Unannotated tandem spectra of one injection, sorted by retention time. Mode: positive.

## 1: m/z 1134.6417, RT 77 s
strong (>30%): 1111.669 1134.656
medium (5-30%): 544.337 568.337

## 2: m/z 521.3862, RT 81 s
strong (>30%): 184.074 503.333
medium (5-30%): 104.108 105.111 125.000 185.076
weak (<5%): 86.097 338.277 519.677

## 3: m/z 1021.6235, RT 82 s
strong (>30%): 520.340 544.339 1021.625
medium (5-30%): 184.073
weak (<5%): 526.330

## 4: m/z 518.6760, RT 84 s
strong (>30%): 184.072 313.273 459.249 508.338
medium (5-30%): 146.982 473.196 490.324 502.322
weak (<5%): 104.106 500.315

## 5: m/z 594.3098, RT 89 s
strong (>30%): 483.247 542.320 594.307
medium (5-30%): 478.258 534.284 535.270
weak (<5%): 337.275

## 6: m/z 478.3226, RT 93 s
strong (>30%): 478.326
medium (5-30%): 337.274 419.255 460.280 461.185
weak (<5%): 163.014 306.282 321.028 377.096 405.122

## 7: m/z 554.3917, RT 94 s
strong (>30%): 496.340 546.355
medium (5-30%): 184.073 478.330 554.391
weak (<5%): 528.344

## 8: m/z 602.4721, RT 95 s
strong (>30%): 496.339 602.473
medium (5-30%): 184.073 416.260 417.259 478.329 554.390
weak (<5%): 133.086 544.339

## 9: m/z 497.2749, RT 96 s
strong (>30%): 184.074 185.077 479.333
medium (5-30%): 104.108 105.111 125.000 314.278 495.757
weak (<5%): 86.098

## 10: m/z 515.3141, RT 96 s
strong (>30%): 498.347
medium (5-30%): 104.108 184.074 185.077 186.079 478.330 480.336
weak (<5%): 313.275 315.282 515.315

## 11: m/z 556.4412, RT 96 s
strong (>30%): 371.228 556.444
medium (5-30%): 133.086 177.112 184.074 522.358
weak (<5%): 89.061 327.203 498.350 539.418

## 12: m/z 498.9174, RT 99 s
strong (>30%): 184.073 185.076 186.078 480.335
medium (5-30%): 104.107 105.111 124.999 187.080 481.337
weak (<5%): 315.279

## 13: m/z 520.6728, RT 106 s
strong (>30%): 184.073 339.290 468.388 480.308
medium (5-30%): 104.107 283.174 451.365 461.251 496.344 502.323

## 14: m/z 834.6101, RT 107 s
strong (>30%): 746.562 834.615
medium (5-30%): 522.353 547.331 635.386
weak (<5%): 133.085 177.112

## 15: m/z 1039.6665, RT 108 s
strong (>30%): 1017.689 1039.673
medium (5-30%): 496.341 518.324 522.355 544.337

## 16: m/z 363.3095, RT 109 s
strong (>30%): 195.124 321.226 363.306
medium (5-30%): 89.067 133.086 151.097 177.116 339.237 346.031
weak (<5%): 327.302

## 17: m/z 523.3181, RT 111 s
strong (>30%): 184.074 505.350
medium (5-30%): 104.108 125.000 185.077 510.357
weak (<5%): 86.098 105.111 340.294 521.686

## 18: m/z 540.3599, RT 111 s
strong (>30%): 184.074 523.359 540.367
medium (5-30%): 124.999 185.077 340.294 505.350 522.355
weak (<5%): 104.107

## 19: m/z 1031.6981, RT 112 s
strong (>30%): 702.537 1031.705
medium (5-30%): 503.308 510.357 522.357

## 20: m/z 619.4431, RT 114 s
strong (>30%): 614.484 619.440
medium (5-30%): 415.255
weak (<5%): 133.086 177.112 597.456 614.179

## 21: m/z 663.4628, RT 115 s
strong (>30%): 658.511 663.466
medium (5-30%): 459.281

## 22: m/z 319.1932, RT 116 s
strong (>30%): 151.094 319.194
medium (5-30%): 124.990 193.038

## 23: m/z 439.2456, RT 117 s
strong (>30%): 337.205 435.168 439.247
medium (5-30%): 165.032 229.003 319.195 355.215 379.107 379.220 379.249

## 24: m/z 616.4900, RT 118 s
strong (>30%): 557.162 575.412 616.488
medium (5-30%): 133.085 416.257 417.258 498.151 570.460
weak (<5%): 415.252

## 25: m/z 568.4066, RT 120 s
strong (>30%): 510.356 548.370
medium (5-30%): 184.072 492.345 548.310 568.407
weak (<5%): 530.360

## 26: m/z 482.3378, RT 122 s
strong (>30%): 283.176
medium (5-30%): 89.061 133.086 177.112 465.378
weak (<5%): 104.108 184.073

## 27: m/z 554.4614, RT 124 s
strong (>30%): 353.186 496.337 554.464
medium (5-30%): 184.073 327.205 336.298 353.324 451.218 453.119 509.183

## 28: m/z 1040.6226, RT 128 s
strong (>30%): 510.356
medium (5-30%): 553.258 589.328 1040.621

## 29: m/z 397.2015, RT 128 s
strong (>30%): 119.087 352.320
medium (5-30%): 133.065 196.128 251.197 263.121 332.219 335.294 380.286 397.198

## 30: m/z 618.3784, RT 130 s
strong (>30%): 590.332 618.379
medium (5-30%): 88.113 531.274
weak (<5%): 559.170

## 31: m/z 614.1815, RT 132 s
strong (>30%): 184.073 524.371
medium (5-30%): 125.000 506.365 554.260 614.179

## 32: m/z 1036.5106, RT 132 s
strong (>30%): 531.274 548.300
medium (5-30%): 397.200 614.181 1036.511
weak (<5%): 119.085 532.277 546.353 547.355 548.357

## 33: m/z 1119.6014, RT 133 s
strong (>30%): 531.273 546.352 547.355 589.326 1078.616
medium (5-30%): 487.279 488.283 548.303 548.361 590.329

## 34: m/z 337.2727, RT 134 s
strong (>30%): 337.271
medium (5-30%): 245.228 274.268 279.231 314.194 332.212
weak (<5%): 55.056 57.069 59.065 279.089

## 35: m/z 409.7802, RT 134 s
strong (>30%): 195.122 377.324 394.351
medium (5-30%): 133.087 151.095 177.112 240.097
weak (<5%): 184.070 341.246

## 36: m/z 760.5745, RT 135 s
strong (>30%): 716.551 760.578
medium (5-30%): 503.305 547.333 617.176 677.480
weak (<5%): 133.084 177.111

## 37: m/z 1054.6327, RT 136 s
strong (>30%): 524.370
medium (5-30%): 184.072 716.548 760.575 1054.634
weak (<5%): 525.374 547.333

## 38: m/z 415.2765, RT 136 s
strong (>30%): 151.095 313.203 331.215 333.297 350.328 355.217 415.280
medium (5-30%): 295.194 373.224 373.250

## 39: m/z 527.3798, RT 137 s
strong (>30%): 184.072 313.205 331.215 527.380
medium (5-30%): 185.076 186.079 187.080 350.325 355.254 415.284

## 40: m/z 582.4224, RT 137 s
strong (>30%): 184.073 524.370 546.351 562.324
medium (5-30%): 341.305 487.280 503.254 582.423

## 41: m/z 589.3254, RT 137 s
strong (>30%): 524.370 589.328
medium (5-30%): 59.063 184.073 546.348 562.327
weak (<5%): 487.280 503.253 582.424

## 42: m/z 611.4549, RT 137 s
strong (>30%): 589.326 589.427
medium (5-30%): 184.072 331.215 524.372 551.432
weak (<5%): 562.328

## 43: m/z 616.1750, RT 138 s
strong (>30%): 616.177
medium (5-30%): 557.162 589.327 589.427
weak (<5%): 313.202 331.218 498.158 524.369 546.368 611.429

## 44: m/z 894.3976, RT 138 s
strong (>30%): 628.497 656.170 894.399
medium (5-30%): 415.253 594.165 616.173 638.155
weak (<5%): 521.139

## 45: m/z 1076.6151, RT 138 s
strong (>30%): 546.352 656.167 894.398
medium (5-30%): 415.251 521.142 594.170 628.498
weak (<5%): 487.279 626.157 657.172

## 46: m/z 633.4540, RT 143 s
strong (>30%): 550.387 633.455
medium (5-30%): 184.073 540.447 616.179
weak (<5%): 327.205 506.361 532.373 533.279 617.179

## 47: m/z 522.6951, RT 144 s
strong (>30%): 184.073
medium (5-30%): 104.107 124.999 504.343 506.363
weak (<5%): 86.098 339.287 505.343

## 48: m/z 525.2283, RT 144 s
strong (>30%): 184.074 185.077 507.365
medium (5-30%): 104.108 105.111 125.000 342.310 506.361 523.698
weak (<5%): 86.098

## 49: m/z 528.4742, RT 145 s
strong (>30%): 184.074 185.077 507.365 525.375
medium (5-30%): 125.000 186.078 342.309 510.373
weak (<5%): 341.306 448.289

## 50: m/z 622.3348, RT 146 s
strong (>30%): 545.403 622.340
medium (5-30%): 184.073 487.282 506.292 546.354 562.320
weak (<5%): 104.107 477.230 503.241

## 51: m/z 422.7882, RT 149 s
strong (>30%): 184.074 339.220 340.231 341.239
medium (5-30%): 112.997 118.924 258.042 321.203 359.257
weak (<5%): 240.098

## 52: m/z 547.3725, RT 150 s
strong (>30%): 487.279 488.283
medium (5-30%): 104.108 146.981 341.305 342.308

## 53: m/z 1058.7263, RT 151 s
strong (>30%): 562.325 1047.737
medium (5-30%): 488.284 503.252 524.371 546.352 547.359 1048.736 1058.724
weak (<5%): 538.383

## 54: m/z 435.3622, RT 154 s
strong (>30%): 133.088 319.299 336.333 354.342
medium (5-30%): 89.060 161.131 337.223 354.378 435.368

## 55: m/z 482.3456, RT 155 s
strong (>30%): 341.305 457.349
medium (5-30%): 452.397 464.314
weak (<5%): 310.310 421.272

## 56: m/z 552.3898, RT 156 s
strong (>30%): 184.073 550.385 552.393
medium (5-30%): 532.375
weak (<5%): 185.077 534.383

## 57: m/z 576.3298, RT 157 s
strong (>30%): 119.085 531.273 576.332
medium (5-30%): 133.065 263.128 397.199
weak (<5%): 184.072 307.122 411.177 529.578

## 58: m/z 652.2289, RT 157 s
strong (>30%): 525.180 581.242 637.305
medium (5-30%): 337.023 393.086 469.117

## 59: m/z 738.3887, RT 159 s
strong (>30%): 102.128 637.302 695.355
medium (5-30%): 102.091 525.178 581.242 659.284 682.364 735.273
weak (<5%): 736.274

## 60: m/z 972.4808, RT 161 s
strong (>30%): 637.304 654.331
medium (5-30%): 581.243 638.311 655.336 972.484

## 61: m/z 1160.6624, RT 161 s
strong (>30%): 524.371 637.303
medium (5-30%): 581.240 638.305 1160.664
weak (<5%): 525.177 582.244

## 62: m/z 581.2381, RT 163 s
strong (>30%): 538.386 581.241
medium (5-30%): 184.073 337.023 393.088 520.377 525.181
weak (<5%): 469.118

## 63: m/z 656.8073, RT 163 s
strong (>30%): 583.248 639.312
medium (5-30%): 527.186 581.243 582.246 637.306 640.314
weak (<5%): 525.180 526.184 638.306

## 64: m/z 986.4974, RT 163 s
strong (>30%): 583.247 637.304 639.310 659.288 682.362
medium (5-30%): 527.186 581.240 582.246 638.306 654.329

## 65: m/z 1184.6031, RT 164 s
strong (>30%): 531.274 1184.598
medium (5-30%): 548.300 637.305 654.331
weak (<5%): 397.200

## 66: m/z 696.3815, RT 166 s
strong (>30%): 525.178 581.241 637.304
medium (5-30%): 59.062 337.023 393.086 469.117
weak (<5%): 654.173

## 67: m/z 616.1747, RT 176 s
strong (>30%): 616.177
medium (5-30%): 538.387 557.164
weak (<5%): 184.073 498.152 520.376

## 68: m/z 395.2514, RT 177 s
strong (>30%): 247.241 265.253 339.289 357.302
medium (5-30%): 149.134 177.165 283.268 374.321 374.355 395.257

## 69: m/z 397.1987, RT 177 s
strong (>30%): 339.291 357.299
medium (5-30%): 119.085 247.242 265.253 283.273 339.227 374.316 395.264
weak (<5%): 265.268

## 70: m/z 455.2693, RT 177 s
strong (>30%): 339.222 339.293 357.300 395.238 395.263 397.203 397.289 455.265
medium (5-30%): 265.257 397.316

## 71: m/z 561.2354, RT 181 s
strong (>30%): 554.257 561.236
medium (5-30%): 223.063 225.045 285.010 299.062 355.069 371.101 553.255
weak (<5%): 554.176

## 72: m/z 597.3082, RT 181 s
strong (>30%): 554.264 561.236 597.306
medium (5-30%): 59.062 455.133 502.316 537.282 561.115 561.337 561.370

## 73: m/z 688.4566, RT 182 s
strong (>30%): 688.451
medium (5-30%): 184.074 455.133 554.264 597.271 597.303 597.323 597.454
weak (<5%): 537.280 561.236

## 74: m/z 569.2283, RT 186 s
strong (>30%): 531.276 569.228
medium (5-30%): 229.005 435.169 545.282
weak (<5%): 183.039 379.108 397.187 411.182 545.339

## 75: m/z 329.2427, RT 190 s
strong (>30%): 327.293 329.242
medium (5-30%): 327.079 327.176
weak (<5%): 130.159 229.095 233.033 251.042 327.194

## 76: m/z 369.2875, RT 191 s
strong (>30%): 327.289 345.301 369.289
medium (5-30%): 253.253 271.263 351.307 362.332

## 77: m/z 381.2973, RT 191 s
strong (>30%): 327.289 345.302 369.288 381.303
medium (5-30%): 253.253 341.251 351.306 351.326
weak (<5%): 326.240 362.325

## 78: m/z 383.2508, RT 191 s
strong (>30%): 341.237 359.248 369.287 383.254
medium (5-30%): 323.229 327.288 345.300 345.326 381.293
weak (<5%): 373.266

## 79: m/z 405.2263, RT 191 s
strong (>30%): 341.237 359.245 383.331
medium (5-30%): 327.288 369.289 381.294 383.256 383.297 401.288 405.223

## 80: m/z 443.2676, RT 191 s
strong (>30%): 341.237 359.247 443.264
medium (5-30%): 327.219 345.232 383.250 383.282 401.255 401.284 405.297

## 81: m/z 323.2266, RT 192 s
strong (>30%): 302.140 302.307
medium (5-30%): 56.967 71.952 229.146 285.143 302.324

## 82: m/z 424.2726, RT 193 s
strong (>30%): 341.233 359.248 413.267
medium (5-30%): 301.137 323.221 383.243 401.291
weak (<5%): 373.263 411.934 413.186

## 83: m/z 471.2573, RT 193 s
strong (>30%): 471.254
medium (5-30%): 341.236 359.239 367.281 413.263 449.281
weak (<5%): 359.254 383.286 389.266 449.250

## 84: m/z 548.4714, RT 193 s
strong (>30%): 487.277 546.351
medium (5-30%): 119.084 279.231 341.302 487.305 496.341 531.277 531.438 548.470

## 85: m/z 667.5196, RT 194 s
strong (>30%): 219.173 597.401 667.516
medium (5-30%): 327.219 341.232 345.232 359.244 607.339 607.385 607.497

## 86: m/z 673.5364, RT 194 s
strong (>30%): 329.242 667.516 673.535
medium (5-30%): 327.222 341.237 345.231 359.247 367.282 597.395 607.495

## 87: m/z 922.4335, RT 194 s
strong (>30%): 329.242 656.170 922.429
medium (5-30%): 367.283 594.169 638.153 667.518 673.531
weak (<5%): 359.244 607.498

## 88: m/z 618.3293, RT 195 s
strong (>30%): 602.357 618.330
weak (<5%): 559.169

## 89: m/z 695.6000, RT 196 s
strong (>30%): 351.308 618.331
medium (5-30%): 580.535 602.358 618.181 695.599
weak (<5%): 350.305

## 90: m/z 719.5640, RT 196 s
strong (>30%): 351.308 719.559
medium (5-30%): 413.265 580.538 618.333 659.286 677.299 695.362 695.470 695.597

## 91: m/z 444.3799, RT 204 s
strong (>30%): 59.062 431.171 431.384 444.377
medium (5-30%): 244.190 346.242 360.253 399.244 399.264 431.252

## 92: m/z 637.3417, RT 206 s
strong (>30%): 616.175
medium (5-30%): 353.187 525.209 557.161 581.277
weak (<5%): 297.123 393.090

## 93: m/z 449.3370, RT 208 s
strong (>30%): 59.062 149.023 391.284 436.342 449.333
medium (5-30%): 167.031 279.157 334.310 391.315 429.247

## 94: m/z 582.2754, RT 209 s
strong (>30%): 565.247 578.418
medium (5-30%): 184.073 509.185 560.405 582.270
weak (<5%): 223.051 279.113

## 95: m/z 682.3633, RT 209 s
strong (>30%): 682.364
medium (5-30%): 509.189 565.246 578.419 637.340
weak (<5%): 279.118 353.186 453.125 581.280 582.274

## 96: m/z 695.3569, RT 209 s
strong (>30%): 682.362 695.357
medium (5-30%): 59.062 637.340
weak (<5%): 509.175 565.251 578.417 581.278 637.307 665.343

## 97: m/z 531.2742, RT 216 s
strong (>30%): 119.085 413.265 478.386 531.270
medium (5-30%): 133.065 383.335 478.410
weak (<5%): 301.139 307.114

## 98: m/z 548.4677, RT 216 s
strong (>30%): 119.085 413.264 531.272 548.470
medium (5-30%): 133.064 263.126 279.232 397.197 478.385 531.437

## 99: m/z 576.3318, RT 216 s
strong (>30%): 531.272
medium (5-30%): 119.085 133.064 279.230 397.199 411.181 413.265 478.388 531.435 576.332

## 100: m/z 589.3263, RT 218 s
strong (>30%): 149.022 391.282 436.344 589.324
medium (5-30%): 59.062 167.033 279.159 419.375
weak (<5%): 436.310 530.318

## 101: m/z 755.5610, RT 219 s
strong (>30%): 480.275 498.285 702.510 738.532 755.556
medium (5-30%): 126.022 337.252 355.261 413.266 462.265

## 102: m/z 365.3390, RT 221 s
strong (>30%): 298.311
medium (5-30%): 109.102 282.143 323.210
weak (<5%): 298.335

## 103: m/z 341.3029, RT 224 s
strong (>30%): 320.293 341.305
medium (5-30%): 165.070 320.215
weak (<5%): 152.065 169.061 240.138 242.124 270.084 299.066

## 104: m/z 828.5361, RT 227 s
strong (>30%): 814.559 828.537
medium (5-30%): 184.073 796.552
weak (<5%): 810.526

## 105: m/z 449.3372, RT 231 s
strong (>30%): 59.063 358.307 449.335
medium (5-30%): 341.092
weak (<5%): 292.988

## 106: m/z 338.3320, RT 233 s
strong (>30%): 319.300 336.326
medium (5-30%): 226.211 301.287 310.316 321.317 338.334
weak (<5%): 135.119 240.229 249.219

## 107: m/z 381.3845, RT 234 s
strong (>30%): 336.324 381.382
medium (5-30%): 301.289 319.300 338.342 374.282
weak (<5%): 208.965 278.965 301.306 339.207

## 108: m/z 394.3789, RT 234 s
strong (>30%): 59.062 149.021 150.027
medium (5-30%): 151.028 167.032 195.127 358.311 377.325 381.379 394.377

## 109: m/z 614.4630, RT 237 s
strong (>30%): 177.090 614.461
medium (5-30%): 415.230 496.336 496.370 555.168
weak (<5%): 133.064 414.269 479.395 496.388

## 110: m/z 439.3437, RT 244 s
strong (>30%): 430.387
medium (5-30%): 297.280 409.326 430.248
weak (<5%): 416.312 439.345

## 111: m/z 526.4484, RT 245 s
strong (>30%): 333.312 351.323 415.274 439.338 456.363
medium (5-30%): 88.114 327.205 333.327 430.394 456.287

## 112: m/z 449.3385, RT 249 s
strong (>30%): 59.062 413.264
medium (5-30%): 301.139 449.337

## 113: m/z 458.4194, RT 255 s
strong (>30%): 88.113 259.193 326.338 371.318 458.419
medium (5-30%): 147.063 355.079 357.277 371.446 416.313

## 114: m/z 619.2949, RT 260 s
strong (>30%): 543.343 580.434 602.416 619.293
medium (5-30%): 562.427 589.286
weak (<5%): 417.214 507.173 563.224 602.490

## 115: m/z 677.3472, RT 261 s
strong (>30%): 617.179
medium (5-30%): 616.177 619.292 677.343
weak (<5%): 558.164 589.285 602.420

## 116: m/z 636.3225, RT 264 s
strong (>30%): 606.449 619.293
medium (5-30%): 184.073 588.451 589.283 636.317
weak (<5%): 352.250

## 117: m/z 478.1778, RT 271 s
strong (>30%): 88.113 299.063 355.072 360.326 371.102
medium (5-30%): 223.063 225.044 239.091 285.011 297.082

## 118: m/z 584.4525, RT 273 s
strong (>30%): 177.090 334.239 338.347 352.250 383.330 541.466 559.468 576.458 576.499 584.457

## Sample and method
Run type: pooled QC
Data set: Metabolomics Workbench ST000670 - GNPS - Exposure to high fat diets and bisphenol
